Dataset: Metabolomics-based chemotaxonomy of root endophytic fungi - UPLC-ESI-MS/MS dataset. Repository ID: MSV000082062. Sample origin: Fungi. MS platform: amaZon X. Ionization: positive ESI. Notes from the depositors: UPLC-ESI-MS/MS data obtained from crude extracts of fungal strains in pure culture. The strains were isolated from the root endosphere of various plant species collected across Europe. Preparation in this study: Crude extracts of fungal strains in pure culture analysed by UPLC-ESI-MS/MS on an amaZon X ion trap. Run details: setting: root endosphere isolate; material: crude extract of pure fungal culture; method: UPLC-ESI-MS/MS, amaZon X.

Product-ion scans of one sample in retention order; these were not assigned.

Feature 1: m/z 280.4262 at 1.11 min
MZ	RA [%]
147.9985	3.3
150.0035	3.4
153.0389	14.0
180.0282	100.0
181.0816	2.4
181.9970	13.9
207.0252	2.5
220.0728	3.6
225.0879	3.1
230.0394	5.5
248.0212	4.5
249.1013	6.8
252.1599	2.5
261.0436	2.7
262.1000	7.8
263.1083	2.6

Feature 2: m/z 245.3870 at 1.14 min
MZ	RA [%]
120.0470	59.4
135.0529	8.9
163.0151	26.5
165.0995	12.1
180.9882	9.3
183.0073	11.0
187.0774	8.6
199.1149	13.0
199.9851	13.5
203.0268	23.6
207.9561	8.5
215.0420	17.0
217.0615	100.0
220.9844	8.2
225.0356	34.8
225.9354	12.2
227.0129	52.6
228.0104	26.0

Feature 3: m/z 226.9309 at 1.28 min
MZ	RA [%]
141.1673	4.7
151.0169	5.8
163.0811	15.3
164.0908	8.4
164.9892	3.7
166.9854	100.0
167.9594	3.2
178.0123	5.4
180.1131	7.8
183.0209	64.7
195.0219	4.3
196.9584	5.7
198.8738	3.7
206.9267	6.5
207.1406	8.0
208.0193	73.3
209.0876	26.2
224.9736	4.6

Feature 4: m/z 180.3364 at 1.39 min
MZ	RA [%]
134.1038	76.1
136.0931	25.6
138.1043	39.3
147.0531	58.3
148.0038	59.2
150.0287	59.4
152.9615	100.0
158.9245	32.5
159.8878	26.7
160.0860	46.6
160.9656	51.9
163.0335	28.2
166.0221	36.3

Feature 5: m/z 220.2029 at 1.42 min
MZ	RA [%]
136.0690	83.2
144.9940	28.6
156.9568	31.2
158.1698	23.2
161.0561	30.5
191.1254	24.7
201.0860	100.0
202.0548	38.3

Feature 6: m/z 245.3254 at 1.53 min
MZ	RA [%]
120.0823	100.0
123.1620	9.6
163.0813	12.6
172.9529	19.0
181.1490	9.5
185.0841	8.8
186.0738	12.1
189.0132	11.0
197.9412	22.1
200.1240	22.3
209.0352	12.2
215.0783	41.5
217.0980	67.5
222.8876	23.3
225.9858	15.4
226.2438	11.9
227.0436	25.6
228.8662	13.2

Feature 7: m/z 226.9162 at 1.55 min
MZ	RA [%]
123.0218	2.2
151.0345	2.7
152.1469	2.8
165.0325	2.7
167.0429	90.3
179.1594	3.9
181.1269	4.5
183.0234	100.0
183.9775	6.7
189.0122	2.0
194.9938	3.8
206.0190	3.7
207.0316	11.8
207.9501	5.6
208.1630	2.3
209.0379	34.9

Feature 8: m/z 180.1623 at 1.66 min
MZ	RA [%]
107.1470	38.4
120.0403	77.9
134.9906	26.3
137.0607	44.4
138.9899	24.5
147.9830	93.3
153.0282	69.2
155.0547	38.8
158.8850	64.5
159.8495	100.0
160.9629	28.6
161.8704	49.3
177.9280	44.3

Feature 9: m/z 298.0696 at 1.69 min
MZ	RA [%]
136.0446	16.7
137.0422	2.5
147.9995	2.1
150.0949	2.8
153.0146	2.6
180.0435	55.1
181.0808	6.0
181.9595	2.0
268.1596	2.4
278.1000	5.6
278.9990	10.5
280.0543	100.0
281.0802	3.0

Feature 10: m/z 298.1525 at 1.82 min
MZ	RA [%]
136.0410	36.7
147.9795	2.1
153.0613	2.9
180.0263	54.5
182.1075	2.3
279.2801	9.6
280.0676	100.0
280.9244	4.7

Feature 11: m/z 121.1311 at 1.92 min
MZ	RA [%]
102.0843	100.0

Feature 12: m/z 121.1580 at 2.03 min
MZ	RA [%]
111.4905	100.0

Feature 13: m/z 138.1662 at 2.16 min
MZ	RA [%]
117.8905	20.1
121.1033	100.0

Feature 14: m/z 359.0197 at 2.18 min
MZ	RA [%]
121.0501	11.1
138.1256	3.3
180.0411	100.0
282.9094	3.1
294.0139	3.6
298.0838	7.6
299.1534	4.9
302.1840	3.2
312.9955	4.0
317.0126	5.2
329.0023	5.0
334.0209	3.9
338.9616	5.0
339.1693	7.3
340.0479	4.9
340.8397	3.4
341.1991	18.1
341.3788	5.6

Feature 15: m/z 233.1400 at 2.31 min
MZ	RA [%]
145.0957	2.5
155.0165	5.5
172.9955	7.3
174.0370	50.8
184.8756	2.1
188.0157	3.6
189.0190	3.8
190.0405	5.0
191.0465	100.0
192.0392	3.2
203.0612	2.1
213.0414	3.3
214.0956	3.0
215.0245	12.0
215.9852	26.1

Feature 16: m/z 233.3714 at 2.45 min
MZ	RA [%]
111.9869	11.9
134.9906	20.7
137.9906	12.7
155.0713	31.8
173.0372	27.8
174.0237	94.4
175.0573	10.9
187.0373	24.9
190.9985	100.0
197.9561	13.1
202.0958	12.3
202.9660	32.8
209.1168	12.0
211.9465	30.4
213.0248	22.4
213.9846	20.6
214.9340	56.1
216.0131	52.0

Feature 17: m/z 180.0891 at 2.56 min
MZ	RA [%]
120.0475	3.8
121.0231	14.8
131.9834	7.0
136.0401	3.5
137.0706	5.0
138.0865	6.4
148.0056	5.2
150.1780	3.2
153.0498	4.6
157.9281	2.4
158.9487	6.1
160.0286	100.0
160.8525	8.2
161.0516	7.5

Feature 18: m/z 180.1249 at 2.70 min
MZ	RA [%]
119.9325	6.7
121.0358	10.9
132.0228	6.8
136.0793	13.6
138.0711	19.8
147.9302	3.6
149.9597	4.9
153.0591	18.7
154.8653	5.4
155.9281	4.8
159.0517	3.9
160.0321	100.0
160.9880	29.1

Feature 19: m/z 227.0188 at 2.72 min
MZ	RA [%]
132.9594	3.5
135.0816	5.9
141.1305	5.0
151.0085	4.4
165.0079	29.2
166.0064	8.4
167.0496	85.4
172.1163	3.4
178.9834	3.2
183.0148	100.0
189.0801	7.6
191.1355	10.6
199.1414	3.8
207.0202	20.8
207.9326	3.2
209.1313	44.2
209.9780	5.2
224.9694	4.5

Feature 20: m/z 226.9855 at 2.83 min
MZ	RA [%]
113.0535	6.5
123.0410	7.8
130.9018	4.1
137.0761	5.0
153.9281	6.6
164.1339	6.5
166.0792	5.7
167.0459	97.1
182.0569	5.9
183.0441	100.0
185.1182	8.6
195.0863	5.3
199.1153	4.0
206.9901	23.7
207.1201	4.8
207.9678	7.2
209.1052	34.6
211.8742	5.7

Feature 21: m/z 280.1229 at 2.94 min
MZ	RA [%]
120.0475	2.9
135.9844	3.4
137.0575	5.1
148.0816	5.4
153.0072	11.3
154.0063	3.1
163.1515	3.5
166.0790	2.9
180.0096	100.0
182.0310	14.6
219.1172	3.0
229.8961	3.8
248.2218	4.6
249.0272	3.1
252.1248	4.0
260.0044	6.1
261.0300	5.0
262.0505	6.9

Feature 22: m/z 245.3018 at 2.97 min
MZ	RA [%]
120.1121	72.2
140.9906	10.9
143.9812	14.7
159.0910	47.9
175.0613	7.6
181.0520	9.9
183.0948	10.7
187.9896	11.1
193.9987	7.6
199.0284	8.3
211.1073	12.2
212.0411	100.0
212.9630	9.9
215.1036	11.9
217.0662	81.1
225.0589	38.7
226.0234	10.1
226.9243	11.7

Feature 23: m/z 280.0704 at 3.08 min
MZ	RA [%]
137.0323	7.9
138.0639	6.4
148.1122	5.0
150.0837	4.0
153.0408	6.5
180.0323	100.0
181.0187	3.6
182.0683	16.9
230.0403	4.7
248.0361	8.3
249.0377	9.2
252.1227	11.2
255.9807	3.9
260.0535	4.3
261.1401	5.5
262.0617	5.2
263.1128	3.6
264.9205	6.3

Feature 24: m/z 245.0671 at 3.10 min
MZ	RA [%]
120.0308	31.9
121.0843	5.3
134.9668	6.1
156.9904	7.8
172.9091	5.6
182.9772	11.1
183.9784	6.8
187.9979	7.8
199.0225	11.6
201.0862	9.6
211.0826	6.4
212.0399	100.0
213.0334	14.1
214.9507	5.9
215.9147	9.3
217.1005	38.4
226.0751	11.3
227.0168	10.5

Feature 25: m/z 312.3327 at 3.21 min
MZ	RA [%]
117.1069	7.7
137.0673	3.8
145.0521	71.6
146.0526	5.6
175.0841	4.5
176.0538	3.9
177.0215	100.0
178.0315	15.0
188.0278	55.2
189.0384	5.5
205.9989	5.8
266.8465	2.9
292.1047	2.4
293.1096	3.6
294.1277	2.6
295.0972	5.1

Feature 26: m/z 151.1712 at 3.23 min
MZ	RA [%]
110.0451	2.6
130.9741	100.0
147.9915	3.4
148.9007	26.7

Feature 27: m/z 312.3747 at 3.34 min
MZ	RA [%]
137.0321	11.8
145.0273	68.5
172.1021	7.6
176.0739	4.7
177.0366	100.0
178.0340	10.9
188.0059	53.3
237.1377	8.7
251.1343	5.9
266.9720	5.7
276.0089	7.4
283.1826	8.9
289.0245	5.8
293.0342	16.1
294.0560	28.9
295.0283	17.1
295.2977	6.5
296.0902	13.0

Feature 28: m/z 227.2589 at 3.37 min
MZ	RA [%]
126.1013	10.3
153.0840	5.7
162.9665	7.0
166.0477	16.6
167.0608	100.0
168.1470	5.2
175.0436	5.7
179.0013	8.0
181.1342	6.5
183.0525	88.2
184.0979	6.6
187.8656	5.4
207.0764	52.9
207.9938	16.6
209.1145	48.8
209.9561	5.2
211.0237	7.9

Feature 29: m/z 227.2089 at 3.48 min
MZ	RA [%]
140.9948	11.2
149.0500	8.0
162.9870	5.4
165.0357	12.9
167.0500	93.2
179.0317	9.4
183.0267	100.0
193.9908	6.6
198.0888	8.0
207.0601	37.0
207.9793	40.0
208.1296	6.2
209.0455	55.2
209.2229	7.2
209.8988	24.4
211.9613	7.8
214.8343	10.2
225.0068	6.0

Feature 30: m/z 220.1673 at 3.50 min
MZ	RA [%]
120.0809	56.0
157.0219	12.5
159.0260	86.4
159.1350	14.3
159.9811	13.0
160.1818	18.6
161.0979	55.9
162.8808	11.8
174.2130	12.0
175.0717	22.2
176.0773	13.8
176.9596	17.9
189.9346	12.0
191.0548	100.0
201.0270	61.1
202.0107	38.6
202.1779	14.0
203.1768	25.1
